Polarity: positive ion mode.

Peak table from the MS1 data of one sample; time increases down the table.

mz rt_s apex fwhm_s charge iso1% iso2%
563.510 947 8.0e1 4 - - -
661.628 947 5.2e1 4 - - -
495.469 947 4.4e1 5 - - -
736.700 947 2.7e1 5 - - -
101.009 947 2.2e1 4 - - -
623.628 948 9.2e1 7 - - -
678.678 948 8.0e1 3 - - -
532.482 948 7.5e1 4 - - -
649.622 948 6.7e1 5 - - -
658.615 948 8.7e1 11 - - -
529.357 949 4.1e1 4 - - -
699.605 949 2.5e1 5 - - -
547.509 949 5.3e1 6 - - -
708.723 949 4.4e1 5 - - -
523.531 950 3.9e1 5 - - -
100.015 950 3.0e1 6 - - -
102.096 950 1.8e1 4 - - -
498.498 950 9.2e1 4 - - -
688.669 950 6.9e1 3 - - -
112.516 950 5.4e1 9 - - -
760.682 950 2.7e1 4 - - -
100.011 951 2.6e1 4 - - -
464.417 951 2.3e1 5 - - -
520.478 951 9.2e1 8 - - -
663.640 951 6.4e1 11 - - -
611.611 951 5.7e1 4 - - -
558.500 951 5.7e1 3 - - -
485.353 952 5.2e1 7 - - -
621.617 952 8.3e1 5 - - -
600.542 952 8.2e1 5 - - -
492.448 952 4.9e1 6 - - -
598.485 952 4.4e1 3 - - -
145.958 952 3.8e1 4 - - -
501.510 952 2.3e1 5 - - -
746.725 952 2.2e1 5 - - -
721.764 952 2.0e1 5 - - -
687.657 953 4.7e1 5 - - -
609.606 953 8.0e1 7 - - -
223.990 953 7.9e1 3 - - -
678.678 953 7.5e1 4 - - -
575.519 953 6.2e1 5 - - -
694.667 953 4.8e1 5 - - -
407.336 953 3.9e1 5 - - -
666.667 954 8.1e1 4 - - -
585.489 954 3.3e1 6 - - -
677.660 954 4.8e1 4 - - -
695.653 954 2.8e1 4 - - -
561.507 955 6.1e1 5 - - -
542.428 955 2.6e1 3 - - -
482.460 955 7.4e1 8 - - -
146.981 955 4.0e1 5 - - -
533.477 955 3.6e1 5 - - -
103.957 955 2.1e1 3 - - -
100.508 956 8.6e1 7 - - -
647.620 956 6.1e1 6 - - -
687.643 956 3.2e1 5 - - -
628.567 956 8.1e1 4 - - -
472.477 956 2.6e1 8 - - -
670.629 957 7.5e1 6 - - -
521.485 957 4.6e1 5 - - -
585.656 957 1.8e1 4 - - -
603.551 957 7.9e1 7 - - -
614.553 957 7.5e1 2 - - -
688.657 957 7.4e1 6 - - -
532.476 957 5.8e1 4 - - -
470.445 957 3.9e1 3 - - -
139.990 958 6.6e1 5 - - -
158.965 958 4.7e1 6 - - -
575.499 958 4.5e1 4 - - -
383.296 958 4.2e1 7 - - -
529.364 958 2.2e1 3 - - -
546.493 958 9.0e1 4 - - -
680.675 958 6.7e1 10 - - -
186.977 958 6.1e1 3 - - -
397.284 959 5.0e1 5 - - -
678.691 960 7.7e1 4 - - -
593.568 960 8.9e1 5 - - -
732.731 960 4.5e1 8 - - -
113.018 960 3.7e1 4 - - -
544.464 961 3.9e1 4 - - -
489.406 961 2.2e1 5 - - -
628.566 961 9.0e1 8 - - -
575.532 961 6.5e1 3 - - -
659.611 961 4.8e1 5 - - -
617.410 962 1.8e1 3 - - -
186.979 962 5.9e1 8 - - -
694.702 962 5.4e1 6 - - -
139.988 962 5.0e1 13 - - -
492.443 962 4.5e1 4 - - -
529.402 962 2.8e1 5 - - -
690.670 963 7.8e1 12 - - -
649.644 963 7.4e1 5 - - -
223.991 963 5.0e1 6 - - -
113.015 963 3.3e1 7 - - -
100.510 964 6.2e1 14 - - -
146.984 965 4.7e1 4 - - -
600.527 965 7.6e1 4 - - -
145.955 965 2.5e1 6 - - -
525.520 966 7.3e1 6 - - -
558.495 966 5.8e1 7 - - -
509.471 966 4.5e1 5 - - -
631.599 967 8.6e1 2 - - -
494.457 967 6.2e1 4 - - -
700.678 967 5.1e1 4 - - -
470.457 967 3.9e1 3 - - -
511.478 967 3.8e1 2 - - -
717.663 967 2.4e1 4 - - -
546.492 967 9.1e1 7 - - -
586.544 967 8.1e1 6 - - -
430.918 967 4.8e1 4 - - -
573.509 967 4.3e1 4 - - -
504.442 967 3.2e1 3 - - -
226.952 968 8.9e1 10 - - -
528.515 968 5.5e1 5 - - -
413.270 968 4.2e1 3 - - -
430.907 968 5.5e1 6 - - -
567.561 969 9.0e1 4 - - -
598.600 969 7.5e1 6 - - -
692.702 969 6.6e1 6 - - -
527.505 969 4.1e1 4 - - -
338.330 969 4.1e1 6 - - -
719.665 969 3.0e1 6 - - -
605.578 970 9.0e1 10 - - -
621.593 970 8.1e1 4 - - -
645.603 970 7.5e1 7 - - -
182.976 970 7.5e1 9 - - -
677.682 970 6.6e1 4 - - -
265.967 970 6.0e1 4 - - -
110.019 970 4.4e1 14 - - -
338.342 970 3.4e1 3 - - -
681.717 970 3.0e1 6 - - -
326.866 970 2.1e1 4 - - -
496.473 971 7.8e1 5 - - -
529.389 971 2.6e1 3 - - -
464.399 971 1.6e1 5 - - -
146.983 971 6.4e1 6 - - -
337.333 971 5.4e1 5 - - -
678.670 972 9.0e1 4 - - -
611.486 972 2.2e1 5 - - -
129.987 972 2.2e1 4 - - -
672.644 972 8.9e1 5 - - -
572.523 972 7.3e1 4 - - -
100.012 972 1.7e1 3 - - -
617.556 973 8.5e1 3 - - -
523.504 973 5.6e1 6 - - -
688.628 973 5.4e1 4 - - -
557.462 973 2.5e1 6 - - -
665.649 973 5.9e1 5 - - -
399.301 973 2.4e1 3 - - -
565.547 974 9.1e1 6 - - -
561.510 974 6.5e1 7 - - -
656.595 974 6.4e1 5 - - -
484.477 974 5.1e1 5 - - -
629.580 974 5.8e1 5 - - -
223.989 974 3.2e1 3 - - -
615.562 975 6.4e1 4 - - -
635.625 975 7.1e1 6 - - -
708.716 975 5.1e1 5 - - -
716.697 975 4.7e1 3 - - -
658.601 976 7.2e1 7 - - -
338.337 976 4.8e1 5 - - -
500.487 976 3.0e1 6 - - -
469.935 976 2.6e1 5 - - -
158.966 977 7.3e1 11 - - -
613.571 977 4.6e1 7 - - -
456.453 977 2.6e1 5 - - -
498.495 978 8.0e1 3 - - -
629.568 978 4.6e1 3 - - -
143.960 978 4.8e1 9 - - -
715.673 978 2.8e1 4 - - -
505.420 978 2.6e1 5 - - -
713.674 978 2.3e1 4 - - -
756.668 978 1.7e1 5 - - -
658.620 979 8.8e1 6 - - -
537.506 979 6.7e1 3 - - -
555.581 979 6.6e1 3 - - -
599.487 979 3.7e1 4 - - -
628.572 979 8.9e1 4 - - -
690.685 979 7.4e1 4 - - -
760.757 979 1.8e1 4 - - -
786.769 979 1.7e1 8 - - -
623.605 980 7.0e1 2 - - -
675.652 980 6.8e1 8 - - -
141.963 980 4.9e1 7 - - -
634.856 980 2.6e1 5 - - -
721.586 980 5.4e1 4 - - -
486.520 980 2.7e1 4 - - -
729.738 980 2.0e1 5 - - -
645.596 981 6.1e1 3 - - -
758.708 981 2.5e1 6 - - -
640.729 981 2.2e1 4 - - -
651.643 981 6.8e1 6 - - -
506.467 982 6.1e1 8 - - -
579.559 982 9.3e1 9 - - -
508.474 982 7.4e1 5 - - -
532.473 982 6.3e1 3 - - -
553.522 982 6.1e1 4 - - -
673.890 983 1.6e1 4 - - -
146.980 984 5.2e1 9 - - -
714.698 984 5.1e1 2 - - -
509.472 984 4.5e1 3 - - -
129.982 984 2.1e1 3 - - -
587.504 984 3.9e1 6 - - -
762.714 984 1.9e1 4 - - -
672.632 985 8.8e1 5 - - -
496.473 985 6.9e1 3 1 40 -
525.506 985 4.9e1 3 - - -
666.748 985 3.8e1 4 - - -
514.485 985 3.6e1 4 - - -
543.542 985 2.1e1 5 - - -
698.640 985 4.7e1 5 - - -
484.480 985 4.0e1 5 - - -
628.579 986 8.5e1 5 - - -
633.608 986 7.0e1 6 - - -
513.519 986 3.4e1 3 - - -
111.520 986 2.3e1 5 - - -
695.744 986 1.8e1 4 - - -
362.926 986 5.4e1 6 - - -
639.621 986 4.8e1 5 - - -
710.674 986 4.7e1 5 - - -
141.952 986 3.3e1 6 - - -
619.585 987 8.3e1 5 - - -
487.361 987 3.6e1 2 - - -
326.881 987 2.5e1 5 - - -
607.589 987 9.3e1 4 - - -
549.511 987 7.2e1 6 - - -
678.647 987 7.2e1 5 - - -
581.547 987 6.8e1 3 - - -
509.483 987 4.1e1 4 - - -
129.987 987 3.4e1 3 - - -
591.554 988 8.8e1 6 - - -
605.581 988 8.5e1 5 - - -
496.481 988 8.4e1 7 - - -
496.467 988 6.3e1 5 - - -
665.652 988 5.1e1 5 - - -
399.308 988 4.8e1 9 - - -
482.460 988 4.4e1 7 - - -
527.410 989 1.5e1 4 - - -
338.347 989 3.2e1 6 - - -
658.603 990 7.0e1 7 - - -
678.676 990 8.6e1 5 - - -
688.653 990 7.0e1 10 - - -
551.523 991 6.8e1 5 - - -
686.642 991 6.4e1 5 - - -
690.675 991 7.5e1 5 - - -
476.392 991 2.1e1 4 - - -
633.592 992 8.3e1 6 - - -
512.513 992 7.4e1 10 - - -
583.595 992 7.1e1 3 - - -
634.863 992 4.3e1 6 - - -
103.957 992 2.6e1 7 - - -
517.436 992 2.6e1 5 - - -
553.540 993 8.7e1 4 - - -
628.574 993 8.4e1 5 - - -
508.488 993 8.0e1 7 - - -
102.071 993 3.2e1 6 - - -
672.608 993 6.4e1 5 - - -
742.672 993 3.6e1 3 - - -
500.486 993 3.2e1 6 - - -
685.665 993 2.6e1 4 - - -
683.605 994 2.2e1 4 - - -
702.682 994 7.7e1 6 - - -
528.515 994 5.0e1 4 - - -
102.094 994 2.4e1 6 - - -
631.577 995 6.3e1 5 - - -
644.612 996 9.3e1 6 - - -
595.595 996 9.1e1 3 - - -
605.569 996 8.3e1 4 - - -
129.990 996 4.1e1 15 - - -
141.956 996 2.1e1 3 - - -
633.596 996 8.6e1 5 - - -
625.620 996 5.8e1 4 - - -
549.518 996 5.3e1 5 - - -
600.543 997 6.4e1 5 - - -
574.525 997 9.1e1 4 - - -
498.484 997 5.8e1 4 - - -
672.617 997 5.7e1 5 - - -
494.453 998 5.6e1 5 - - -
685.644 998 4.6e1 5 - - -
469.913 998 3.8e1 6 - - -
537.922 998 2.9e1 4 - - -
579.559 998 9.4e1 4 - - -
630.583 999 8.9e1 3 - - -
406.348 999 5.3e1 4 - - -
676.638 999 8.0e1 4 - - -
639.622 999 6.4e1 3 - - -
496.475 1000 7.1e1 3 - - -
549.491 1000 4.5e1 3 - - -
510.499 1000 8.5e1 4 - - -
703.660 1000 4.5e1 4 - - -
103.953 1000 2.2e1 6 - - -
532.468 1001 5.2e1 5 - - -
705.734 1001 3.9e1 6 - - -
470.448 1001 3.2e1 4 - - -
605.909 1001 2.9e1 4 - - -
482.467 1002 4.4e1 4 - - -
146.983 1002 4.3e1 4 - - -
144.984 1002 9.1e1 10 - - -
520.497 1002 5.8e1 4 - - -
504.472 1002 3.1e1 4 - - -
407.328 1002 2.8e1 4 - - -
102.090 1002 2.7e1 3 - - -
717.567 1002 1.6e1 5 - - -
265.965 1003 9.2e1 5 - - -
591.557 1003 8.7e1 4 - - -
628.582 1003 6.7e1 4 - - -
657.610 1003 4.3e1 5 - - -
722.708 1003 3.1e1 4 - - -
525.524 1003 5.6e1 6 - - -
533.457 1003 2.9e1 6 - - -
505.449 1004 3.1e1 5 - - -
572.494 1004 4.8e1 4 - - -
502.419 1004 2.1e1 5 - - -
577.541 1005 8.5e1 5 - - -
549.519 1005 5.7e1 5 - - -
690.680 1005 8.5e1 4 - - -
603.599 1005 5.2e1 3 - - -
545.469 1005 4.1e1 5 - - -
587.522 1006 5.7e1 4 - - -
712.602 1006 1.9e1 5 - - -
600.546 1006 8.9e1 9 - - -
670.630 1006 6.9e1 8 - - -
566.880 1006 6.0e1 6 - - -
716.677 1006 5.0e1 4 - - -
111.018 1006 2.8e1 7 - - -
906.808 1006 2.4e1 9 - - -
406.328 1007 6.7e1 3 - - -
659.617 1007 6.1e1 4 - - -
626.512 1007 3.0e1 5 - - -
149.932 1007 1.8e1 5 - - -
615.542 1007 5.7e1 4 - - -
512.499 1008 6.7e1 7 - - -
605.920 1008 2.4e1 5 - - -
682.587 1008 2.8e1 5 - - -
760.747 1008 2.5e1 7 - - -
556.579 1009 6.6e1 5 - - -
484.475 1009 4.4e1 9 - - -
539.162 1009 3.8e1 4 - - -
583.569 1009 5.9e1 4 - - -
537.480 1009 4.1e1 5 - - -
520.478 1010 8.9e1 4 - - -
560.510 1010 8.3e1 6 - - -
565.520 1010 7.4e1 5 - - -
498.906 1010 5.9e1 3 - - -
637.625 1011 7.5e1 6 - - -
676.662 1011 9.2e1 4 - - -
587.504 1012 5.1e1 5 - - -
742.735 1012 3.6e1 5 - - -
645.596 1012 6.7e1 6 - - -
144.987 1014 7.9e1 4 - - -
634.883 1014 6.8e1 3 - - -
697.616 1014 2.2e1 5 - - -
605.560 1014 8.5e1 3 - - -
399.304 1014 4.5e1 7 - - -
480.436 1014 2.9e1 5 - - -
555.553 1015 5.5e1 3 - - -
688.663 1015 9.1e1 4 - - -
553.548 1015 8.4e1 4 - - -
643.594 1015 5.2e1 5 - - -
877.833 1015 1.9e1 4 - - -
603.550 1016 8.8e1 5 - - -
647.605 1016 7.8e1 3 - - -
589.525 1016 7.2e1 5 - - -
482.447 1016 4.8e1 4 - - -
102.089 1016 3.1e1 2 - - -
609.583 1017 8.3e1 6 - - -
570.461 1017 3.9e1 3 - - -
326.873 1017 3.6e1 2 - - -
704.672 1018 5.5e1 2 - - -
746.735 1018 3.7e1 3 - - -
537.506 1018 7.0e1 10 - - -
551.526 1018 7.0e1 5 - - -
565.532 1019 8.4e1 3 - - -
450.402 1019 1.7e1 4 - - -
520.488 1021 7.5e1 4 - - -
633.562 1021 5.6e1 4 - - -
510.486 1021 9.4e1 5 - - -
504.440 1022 4.4e1 4 - - -
498.897 1022 8.3e1 7 - - -
756.715 1022 3.0e1 5 - - -
452.408 1022 2.8e1 4 - - -
523.492 1023 5.8e1 8 - - -
362.929 1023 8.5e1 6 - - -
700.622 1023 5.8e1 5 - - -
598.638 1023 5.7e1 4 - - -
527.526 1023 3.8e1 2 - - -
754.712 1023 3.4e1 4 - - -
768.757 1023 2.3e1 4 - - -
530.805 1023 1.7e1 4 - - -
714.687 1024 6.2e1 4 - - -
699.634 1024 4.6e1 4 - - -
508.479 1024 9.0e1 15 - - -
716.685 1024 7.5e1 4 - - -
129.991 1024 5.7e1 8 - - -
695.717 1024 3.1e1 5 - - -
555.535 1025 6.0e1 4 - - -
355.276 1025 5.2e1 6 - - -
102.086 1025 2.9e1 6 - - -
704.695 1026 9.1e1 7 - - -
144.985 1026 8.9e1 10 - - -
